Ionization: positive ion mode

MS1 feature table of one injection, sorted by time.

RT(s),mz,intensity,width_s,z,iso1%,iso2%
522,733.555,7.7e3,31,-,-,-
522,235.043,3.4e3,39,-,-,-
525,321.312,4.6e3,2,-,-,-
526,321.317,5.4e3,4,1,26,-
530,261.130,6.7e3,11,-,-,-
530,312.324,1.1e4,4,1,22,-
532,441.296,5.4e3,7,1,30,-
532,419.313,3.4e3,7,-,-,-
535,520.507,6.0e3,8,1,42,-
535,560.497,3.7e3,5,-,-,-
535,236.073,3.6e3,3,-,-,-
536,220.026,5.6e3,6,-,-,-
537,220.023,5.3e3,4,-,-,-
540,209.202,2.4e4,2,-,-,-
540,310.309,9.2e3,2,-,-,-
540,167.992,7.7e3,1,-,-,-
540,140.998,6.7e3,1,-,-,-
540,318.928,5.3e3,2,-,-,-
541,359.239,4.9e3,3,1,22,-
541,229.139,7.3e3,25,-,-,-
542,220.026,5.7e3,4,1,17,-
545,220.026,5.3e3,8,-,-,-
545,236.073,3.6e3,2,-,-,-
546,248.055,3.4e3,1,-,-,-
549,236.070,3.8e3,6,-,-,-
552,248.055,3.6e3,12,-,-,-
552,158.027,4.2e3,89,-,-,-
553,149.931,1.6e4,67,-,-,-
553,220.023,5.0e3,4,-,-,-
553,359.235,3.6e3,4,-,-,-
554,236.070,3.8e3,2,-,-,-
556,754.532,3.5e3,21,-,-,-
557,236.073,3.8e3,3,1,16,-
560,147.931,1.7e4,69,1,3,-
560,220.023,5.7e3,6,-,-,-
560,754.537,3.2e3,3,-,-,-
563,783.565,4.5e3,36,-,-,-
564,248.055,3.6e3,5,-,-,-
567,429.370,3.8e3,4,-,-,-
568,781.553,4.1e3,50,-,-,-
568,810.595,3.2e3,25,-,-,-
568,229.139,8.0e3,13,-,-,-
570,332.334,1.9e4,1,-,-,-
570,284.292,1.6e4,3,-,-,-
570,338.342,1.4e4,2,1,21,-
570,312.326,1.2e4,2,-,-,-
570,310.311,9.6e3,2,-,-,-
570,167.993,8.2e3,2,-,-,-
570,375.210,6.5e3,3,-,-,-
570,140.998,5.5e3,1,-,-,-
570,316.922,3.3e3,3,-,-,-
571,166.104,7.3e3,23,-,-,-
571,359.241,5.3e3,51,1,20,-
571,236.070,5.2e3,16,-,-,-
571,109.075,5.9e3,173,-,-,-
571,248.055,3.6e3,3,-,-,-
571,357.136,3.5e3,2,1,27,-
572,229.139,8.6e3,4,-,-,-
572,781.546,3.6e3,4,-,-,-
572,229.143,8.7e3,3,-,-,-
572,220.026,5.7e3,27,-,-,-
572,620.439,4.1e3,4,-,-,-
573,553.389,5.0e3,4,1,34,12
573,357.141,3.9e3,5,1,25,-
574,248.059,3.4e3,2,-,-,-
576,236.070,4.5e3,4,-,-,-
576,248.055,4.0e3,17,-,-,-
583,166.108,6.4e3,2,-,-,-
584,236.070,4.8e3,3,-,-,-
584,261.130,8.6e3,28,1,14,-
584,166.105,6.6e3,7,-,-,-
586,229.139,8.1e3,6,-,-,-
586,236.070,4.5e3,5,-,-,-
588,229.139,8.0e3,3,-,-,-
590,783.562,3.6e3,11,-,-,-
591,220.023,5.2e3,2,1,19,-
591,137.107,4.2e3,111,-,-,-
593,220.026,5.8e3,8,-,-,-
593,248.059,3.7e3,4,-,-,-
593,416.365,4.5e3,6,1,29,-
594,236.073,4.6e3,4,-,-,-
597,236.073,4.9e3,2,-,-,-
599,220.023,5.6e3,6,1,15,-
600,332.333,1.9e4,2,-,-,-
600,338.342,1.5e4,1,-,-,-
600,216.923,1.4e4,2,-,-,-
600,312.328,1.3e4,2,-,-,-
600,141.000,1.0e4,1,-,-,-
600,310.312,9.6e3,2,-,-,-
600,316.930,8.1e3,2,-,-,-
600,346.254,6.4e3,3,-,-,-
600,167.992,5.5e3,1,-,-,-
600,177.112,3.8e3,7,-,-,-
600,382.315,3.6e3,3,-,-,-
601,123.091,1.4e4,147,-,-,-
601,236.073,5.9e3,2,-,-,-
601,220.026,5.8e3,21,-,-,-
601,359.240,6.2e3,28,1,20,-
601,357.137,3.9e3,44,-,-,-
601,620.436,4.4e3,32,-,-,-
601,832.580,3.9e3,19,1,57,-
602,229.142,9.4e3,20,-,-,-
602,248.059,3.8e3,6,-,-,-
603,236.070,5.3e3,5,1,15,-
603,149.082,5.2e3,116,-,-,-
604,229.139,9.5e3,7,-,-,-
606,444.331,3.6e3,36,-,-,-
607,166.105,7.1e3,38,-,-,-
609,137.107,4.5e3,23,-,-,-
609,558.484,3.8e3,5,1,45,-
612,229.142,9.6e3,3,-,-,-
613,429.371,1.8e4,4,-,-,-
613,430.378,1.1e4,5,1,27,-
613,226.952,4.5e3,13,-,-,-
613,229.139,9.3e3,3,-,-,-
613,247.167,3.3e3,20,-,-,-
614,783.567,5.8e3,19,-,-,-
622,247.163,3.3e3,2,-,-,-
626,247.167,3.6e3,5,-,-,-
626,136.021,5.5e3,57,-,-,-
626,248.055,3.5e3,9,-,-,-
627,229.139,8.9e3,3,-,-,-
627,236.070,6.3e3,16,-,-,-
627,220.026,5.9e3,5,-,-,-
628,218.151,3.2e3,9,-,-,-
629,137.107,4.2e3,11,-,-,-
629,164.117,3.7e3,13,-,-,-
630,138.102,9.4e3,142,-,-,-
630,141.001,1.1e4,2,-,-,-
630,393.209,8.3e3,1,-,-,-
630,310.310,6.9e3,1,-,-,-
630,167.994,6.5e3,2,-,-,-
630,280.095,6.2e3,1,-,-,-
631,111.091,1.6e4,13,1,8,-
631,150.102,7.5e3,16,-,-,-
631,274.273,3.9e3,7,1,15,-
632,125.084,2.5e4,171,-,-,-
632,97.076,8.3e3,5,-,-,-
633,230.141,4.1e3,9,-,-,-
633,199.187,4.0e3,33,-,-,-
634,279.096,8.4e3,3,-,-,-
634,437.191,5.6e3,4,1,29,-
634,338.342,4.2e3,6,-,-,-
634,236.070,1.5e4,5,-,-,-
634,254.141,5.6e3,3,-,-,-
634,488.360,4.3e3,4,-,-,-
635,185.114,9.2e3,71,-,-,-
635,337.105,3.8e3,3,-,-,-
635,561.415,3.3e3,3,1,40,-
635,106.059,2.7e4,1,-,-,-
635,361.235,2.0e4,3,-,-,-
635,359.239,1.6e4,3,-,-,-
635,121.966,1.5e4,2,-,-,-
635,217.104,1.4e4,5,-,-,-
635,149.931,1.4e4,2,-,-,-
635,713.443,1.2e4,2,-,-,-
635,229.142,1.1e4,2,-,-,-
635,326.877,7.2e3,3,-,-,-
635,301.074,6.9e3,3,-,-,-
635,123.964,6.4e3,2,-,-,-
635,425.214,6.2e3,2,-,-,-
635,447.904,4.9e3,2,-,-,-
635,191.129,4.5e3,6,-,-,-
635,62.931,4.1e3,1,-,-,-
635,881.752,4.0e3,3,1,55,-
635,879.737,3.6e3,3,1,66,-
635,148.087,1.3e4,3,-,-,-
635,189.114,7.1e3,6,-,-,-
635,204.124,5.7e3,2,-,-,-
635,207.125,4.9e3,2,-,-,-
635,162.102,4.9e3,16,-,-,-
635,190.107,3.8e3,12,-,-,-
636,393.208,1.9e4,1,-,-,-
636,854.565,1.2e4,3,-,-,-
636,213.112,4.2e3,2,-,-,-
636,818.595,2.4e4,2,-,-,-
636,858.591,2.0e4,2,-,-,-
636,856.572,1.3e4,2,-,-,-
636,872.544,1.3e4,2,-,-,-
636,721.475,1.2e4,2,-,-,-
636,810.886,1.2e4,1,-,-,-
636,309.088,1.2e4,1,-,-,-
636,432.167,1.1e4,1,-,-,-
636,829.539,9.5e3,2,-,-,-
636,494.811,2.4e4,2,-,-,-
636,764.059,2.2e4,1,1,68,64
636,385.902,2.2e4,1,-,-,-
636,820.608,1.3e4,2,-,-,-
636,784.866,1.2e4,1,-,-,-
636,772.059,1.2e4,1,1,69,-
636,218.911,1.1e4,1,-,-,-
636,802.519,1.1e4,2,1,52,-
636,740.532,1.1e4,2,-,-,-
636,544.340,1.0e4,2,-,-,-
636,785.072,9.9e3,1,-,-,-
636,199.947,9.6e3,2,-,-,-
636,868.521,9.4e3,2,-,-,-
636,860.615,9.4e3,3,-,-,-
636,216.950,9.1e3,2,-,-,-
636,423.767,9.1e3,3,-,-,-
636,234.883,8.5e3,2,-,-,-
636,763.049,8.2e3,1,-,-,-
636,807.086,7.8e3,1,-,-,-
636,529.726,7.1e3,2,-,-,-
636,738.530,6.8e3,2,-,-,-
636,701.558,6.8e3,3,-,-,-
636,502.326,2.7e4,2,1,28,-
636,386.761,2.7e4,2,2,33,-
636,425.783,2.6e4,2,-,-,-
636,405.788,2.5e4,2,2,49,-
636,463.740,2.5e4,2,2,49,-
636,426.316,2.4e4,2,-,-,-
636,729.583,2.4e4,2,-,-,-
636,717.583,2.3e4,2,-,-,-
636,577.519,2.3e4,3,1,32,-
636,689.560,2.2e4,2,-,-,-
636,730.584,2.2e4,1,-,-,-
636,381.742,2.1e4,2,2,49,-
636,776.554,2.0e4,2,1,65,-
636,720.562,1.9e4,2,-,-,-
636,410.763,1.9e4,2,-,-,-
636,605.554,1.8e4,3,1,40,-
636,404.788,1.8e4,2,-,-,-
636,380.266,1.8e4,2,-,-,-
636,702.547,1.8e4,2,-,-,-
636,477.756,1.8e4,2,-,-,-
636,743.589,1.8e4,2,-,-,-
636,339.218,1.8e4,2,-,-,-
636,384.275,1.6e4,2,2,61,-
636,797.624,1.6e4,2,-,-,-
636,383.788,1.5e4,2,-,-,-
636,336.220,1.4e4,2,-,-,-
636,331.844,1.3e4,2,-,-,-
636,403.773,1.3e4,2,-,-,-
636,361.272,1.3e4,2,-,-,-
636,346.256,1.2e4,2,-,-,-
636,394.751,1.2e4,2,2,59,-
636,794.071,1.2e4,1,-,-,-
636,395.761,1.1e4,3,-,-,-
636,422.237,1.1e4,2,-,-,-
636,800.627,1.1e4,1,-,-,-
636,378.274,1.0e4,1,-,-,-
636,822.641,1.0e4,3,-,-,-
636,362.762,9.9e3,1,-,-,-
636,759.046,9.4e3,2,-,-,-
636,736.586,9.1e3,1,-,-,-
636,721.582,8.8e3,2,-,-,-
636,489.757,7.3e3,2,-,-,-
636,450.733,7.3e3,2,-,-,-
636,437.785,7.2e3,2,-,-,-
636,492.345,7.0e3,2,-,-,-
636,294.833,6.5e3,1,-,-,-
636,360.220,6.3e3,1,-,-,-
636,520.337,6.2e3,2,-,-,-
636,145.933,5.8e3,3,-,-,-
636,801.522,5.5e3,2,-,-,-
636,502.498,4.3e3,2,-,-,-
636,611.540,4.2e3,3,-,-,-
637,343.286,2.8e4,2,-,-,-
637,247.894,2.7e4,8,-,-,-
637,605.546,1.8e4,4,-,-,-
637,476.314,1.7e4,3,-,-,-
637,242.913,1.6e4,3,-,-,-
637,372.771,1.6e4,2,-,-,-
637,472.736,1.6e4,2,-,-,-
637,627.534,1.5e4,3,1,46,-
637,421.227,1.4e4,2,-,-,-
637,575.503,1.4e4,3,1,38,-
637,143.981,1.3e4,2,-,-,-
637,408.772,1.2e4,2,-,-,-
637,379.756,1.0e4,2,-,-,-
637,471.721,9.2e3,2,-,-,-
637,490.812,8.5e3,2,-,-,-
637,473.734,8.3e3,2,-,-,-
637,604.534,8.2e3,3,-,-,-
637,422.228,8.1e3,3,-,-,-
637,599.498,7.7e3,3,-,-,-
637,625.515,7.6e3,3,-,-,-
637,485.741,7.5e3,2,-,-,-
637,223.990,7.2e3,11,-,-,-
637,370.749,7.0e3,3,-,-,-
637,486.743,6.2e3,1,-,-,-
637,264.268,5.7e3,2,-,-,-
637,576.500,5.2e3,3,-,-,-
637,287.889,2.0e4,4,-,-,-
637,100.956,1.9e4,4,-,-,-
637,347.816,1.6e4,2,-,-,-
637,601.518,1.2e4,3,-,-,-
637,335.167,1.2e4,3,-,-,-
637,303.884,8.9e3,7,-,-,-
637,481.227,8.3e3,2,-,-,-
637,463.260,6.6e3,3,-,-,-
637,173.928,5.6e3,15,-,-,-
637,629.548,5.1e3,3,-,-,-
637,359.165,4.1e3,2,-,-,-
637,163.991,2.7e4,3,-,-,-
637,124.956,1.8e4,4,-,-,-
637,420.766,1.2e4,2,-,-,-
637,167.986,1.0e4,3,-,-,-
637,299.889,9.0e3,4,-,-,-
637,135.991,7.0e3,3,-,-,-
637,467.217,3.7e3,3,-,-,-
637,132.903,3.3e3,5,-,-,-
638,943.396,1.8e4,1,-,-,-
638,945.397,1.4e4,1,-,-,-
638,953.424,1.3e4,1,-,-,-
638,969.412,1.0e4,1,-,-,-
638,259.895,9.1e3,4,-,-,-
638,941.388,8.3e3,1,-,-,-
638,955.435,8.0e3,1,-,-,-
638,979.446,6.6e3,1,-,-,-
638,215.927,6.0e3,2,-,-,-
638,243.922,5.5e3,5,-,-,-
638,494.238,4.3e3,3,-,-,-
638,204.890,4.0e3,5,-,-,-
638,467.716,3.8e3,2,-,-,-
638,225.911,2.6e4,3,-,-,-
638,369.351,2.0e4,4,1,34,-
638,126.970,1.4e4,3,-,-,-
638,197.916,8.9e3,3,-,-,-
638,254.915,7.4e3,3,-,-,-
638,279.092,7.3e3,6,-,-,-
638,176.952,7.2e3,1,-,-,-
638,243.919,6.3e3,4,-,-,-
638,266.935,6.3e3,3,-,-,-
638,213.889,5.9e3,2,-,-,-
638,189.114,5.0e3,4,-,-,-
638,170.961,3.3e3,1,-,-,-
638,247.167,2.1e4,4,-,-,-
638,133.927,1.4e4,3,-,-,-
638,278.891,1.2e4,3,-,-,-
638,91.505,1.1e4,5,-,-,-
638,99.513,9.8e3,6,-,-,-
638,163.098,9.7e3,8,-,-,-
638,238.943,9.2e3,3,-,-,-
638,165.113,8.9e3,5,-,-,-
638,261.888,8.3e3,4,-,-,-
638,148.086,7.1e3,5,-,-,-
638,108.961,6.2e3,6,-,-,-
638,201.975,6.2e3,3,-,-,-
638,237.866,5.9e3,2,-,-,-
638,245.914,5.2e3,2,-,-,-
638,100.510,5.0e3,5,-,-,-
638,277.860,4.9e3,3,-,-,-
638,282.910,4.7e3,2,-,-,-
638,327.200,4.4e3,3,-,-,-
638,160.988,4.4e3,1,-,-,-
638,294.862,3.9e3,6,-,-,-
639,90.508,2.5e4,6,-,-,-
639,111.983,2.0e4,16,-,-,-
639,115.964,1.7e4,7,-,-,-
639,114.966,1.2e4,40,-,-,-
639,125.082,1.2e4,6,-,-,-
639,117.959,6.5e3,6,-,-,-
639,149.082,6.4e3,6,-,-,-
639,101.950,5.0e3,5,-,-,-
639,209.940,4.3e3,4,-,-,-
639,69.994,4.3e3,5,-,-,-
639,125.084,1.2e4,4,-,-,-
639,186.956,9.0e3,7,-,-,-
639,272.936,7.8e3,3,-,-,-
639,156.985,7.4e3,6,-,-,-
639,227.945,3.6e3,7,-,-,-
639,258.887,1.5e4,26,-,-,-
639,68.994,1.3e4,10,-,-,-
639,127.967,7.9e3,6,-,-,-
639,136.464,5.2e3,7,-,-,-
639,90.008,4.8e3,2,-,-,-
639,217.955,3.2e3,2,-,-,-
640,275.888,1.6e4,9,-,-,-
640,98.513,1.1e4,20,-,-,-
640,154.005,5.2e3,13,-,-,-
640,184.985,4.6e3,7,-,-,-
640,127.458,3.4e3,7,-,-,-
640,463.741,3.3e3,2,-,-,-
640,118.065,1.3e4,11,-,-,-
640,276.899,1.1e4,3,-,-,-
640,61.008,9.7e3,9,-,-,-
640,149.956,7.3e3,7,-,-,-
640,231.907,6.0e3,2,-,-,-
640,73.532,5.2e3,11,-,-,-
641,276.895,1.1e4,36,-,-,-
641,176.971,8.5e3,17,-,-,-
641,151.036,6.4e3,3,-,-,-
641,189.961,4.9e3,6,-,-,-
641,344.875,4.1e3,8,-,-,-
641,282.903,3.8e3,8,-,-,-
641,392.814,1.2e4,7,-,-,-
641,288.920,1.0e4,9,-,-,-
641,331.842,7.5e3,9,-,-,-
641,82.015,7.4e3,15,-,-,-
641,89.941,4.6e3,12,-,-,-
641,372.870,3.9e3,9,-,-,-
642,260.925,2.4e4,9,-,-,-
642,123.040,1.6e4,16,-,-,-
642,272.933,7.9e3,11,-,-,-
642,237.910,6.1e3,8,-,-,-
642,56.966,4.6e3,14,-,-,-
642,325.870,4.3e3,12,-,-,-
642,315.880,3.7e3,9,-,-,-
